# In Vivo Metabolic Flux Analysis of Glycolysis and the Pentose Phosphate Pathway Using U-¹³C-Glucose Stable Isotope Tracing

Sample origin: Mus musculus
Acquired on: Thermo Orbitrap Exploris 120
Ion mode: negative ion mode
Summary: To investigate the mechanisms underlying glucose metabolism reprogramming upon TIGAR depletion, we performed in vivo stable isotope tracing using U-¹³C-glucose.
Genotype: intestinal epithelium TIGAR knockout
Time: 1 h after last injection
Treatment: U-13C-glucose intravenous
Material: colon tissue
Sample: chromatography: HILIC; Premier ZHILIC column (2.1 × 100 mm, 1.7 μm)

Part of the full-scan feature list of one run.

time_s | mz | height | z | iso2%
286 | 111.0088 | 3.4e5 | - | -
286 | 632.2154 | 2.1e5 | 1 | -
286 | 89.0244 | 1.0e6 | - | -
286 | 136.8917 | 7.6e5 | - | -
286 | 115.0037 | 4.3e5 | - | -
286 | 88.0404 | 3.4e5 | - | -
287 | 337.0777 | 5.1e5 | 1 | 15
287 | 610.0358 | 2.0e6 | 1 | 6
287 | 298.0238 | 8.0e5 | 1 | -
287 | 692.0392 | 5.3e5 | 1 | -
287 | 616.0438 | 3.4e5 | 1 | -
287 | 910.5739 | 3.1e5 | 1 | -
287 | 672.0053 | 2.3e5 | 1 | -
287 | 594.5635 | 2.2e5 | - | -
287 | 179.0561 | 1.4e6 | - | -
287 | 111.0088 | 8.9e5 | 1 | -
287 | 136.8917 | 8.3e5 | - | -
287 | 577.0968 | 7.8e5 | 1 | -
287 | 228.9446 | 7.4e5 | - | -
287 | 290.0340 | 7.3e5 | 1 | -
287 | 166.0179 | 5.6e5 | 1 | -
287 | 195.9058 | 4.9e5 | - | -
287 | 85.0043 | 3.5e5 | - | -
287 | 602.0489 | 3.5e5 | 2 | -
287 | 168.0246 | 3.4e5 | - | -
287 | 135.8948 | 3.2e5 | - | -
287 | 200.0564 | 3.1e5 | - | -
287 | 774.0426 | 3.0e5 | 1 | -
287 | 214.9653 | 2.4e5 | - | -
287 | 236.9528 | 2.2e5 | - | -
287 | 246.9918 | 2.2e5 | - | -
287 | 286.0602 | 8.7e5 | 1 | 21
287 | 676.0653 | 7.2e5 | 1 | 10
287 | 292.0804 | 4.7e5 | - | -
287 | 117.9287 | 3.6e5 | - | -
287 | 632.0179 | 3.2e5 | 1 | 11
287 | 203.0866 | 3.1e5 | - | -
287 | 758.0686 | 2.8e5 | 1 | 14
288 | 348.0870 | 1.3e6 | 1 | 6
288 | 378.0976 | 1.2e6 | 1 | 12
288 | 134.0472 | 3.8e5 | - | -
288 | 378.1043 | 8.2e5 | 1 | 17
288 | 381.1077 | 3.9e5 | 1 | -
288 | 154.0622 | 3.6e5 | - | -
289 | 272.8832 | 4.1e5 | - | -
289 | 99.0088 | 4.8e5 | - | -
289 | 154.9474 | 4.7e5 | - | -
289 | 154.0622 | 3.8e5 | 1 | -
290 | 87.0087 | 6.3e5 | - | -
290 | 172.9579 | 3.3e5 | - | -
290 | 146.9660 | 2.8e5 | - | -
290 | 179.0561 | 1.3e6 | - | -
290 | 117.9287 | 3.1e5 | - | -
290 | 88.0404 | 2.8e5 | - | -
290 | 134.0472 | 2.6e5 | - | -
290 | 296.0517 | 1.1e6 | 1 | -
290 | 299.0263 | 9.6e5 | 1 | -
290 | 185.0567 | 3.6e5 | - | -
290 | 114.0560 | 3.6e5 | - | -
290 | 272.0072 | 2.9e5 | - | -
291 | 135.0299 | 4.9e5 | - | -
291 | 533.0894 | 4.1e5 | - | -
291 | 133.0143 | 8.5e5 | - | -
291 | 87.0087 | 8.2e5 | - | -
291 | 165.0405 | 4.3e5 | - | -
291 | 410.5634 | 2.9e5 | 2 | -
291 | 112.0517 | 7.9e5 | - | -
291 | 941.1356 | 5.0e5 | - | -
291 | 925.1621 | 4.1e5 | - | -
291 | 689.1277 | 3.0e5 | - | -
291 | 468.0638 | 2.7e5 | - | -
291 | 360.0871 | 2.6e5 | 1 | 90
292 | 179.0561 | 1.2e6 | - | -
292 | 903.1809 | 7.1e5 | - | -
292 | 919.1543 | 5.9e5 | - | -
292 | 175.0248 | 5.1e5 | - | -
292 | 85.0043 | 3.9e5 | - | -
292 | 88.0404 | 3.1e5 | - | -
292 | 429.1044 | 2.0e6 | 1 | 5
292 | 152.9959 | 1.9e6 | - | -
292 | 114.0561 | 1.8e6 | - | -
292 | 859.2160 | 1.6e6 | 1 | 8
292 | 158.0459 | 1.3e6 | 1 | 9
292 | 133.0143 | 1.2e6 | - | -
292 | 191.0197 | 1.2e6 | - | -
292 | 881.1985 | 1.1e6 | 1 | 8
292 | 704.0981 | 1.1e6 | 1 | -
292 | 129.0194 | 1.0e6 | - | -
292 | 167.0462 | 6.5e5 | - | -
292 | 201.0711 | 3.5e5 | 1 | 16
292 | 173.0091 | 3.4e5 | - | -
292 | 700.0801 | 3.1e5 | - | -
292 | 277.9527 | 2.7e5 | - | -
292 | 78.9582 | 2.7e5 | - | -
292 | 200.0564 | 2.2e5 | - | -
292 | 688.1242 | 1.5e6 | - | -
292 | 202.0788 | 9.9e5 | - | -
292 | 78.9590 | 9.4e5 | - | -
292 | 897.1719 | 4.4e5 | 1 | 13
292 | 215.0456 | 4.1e5 | - | -
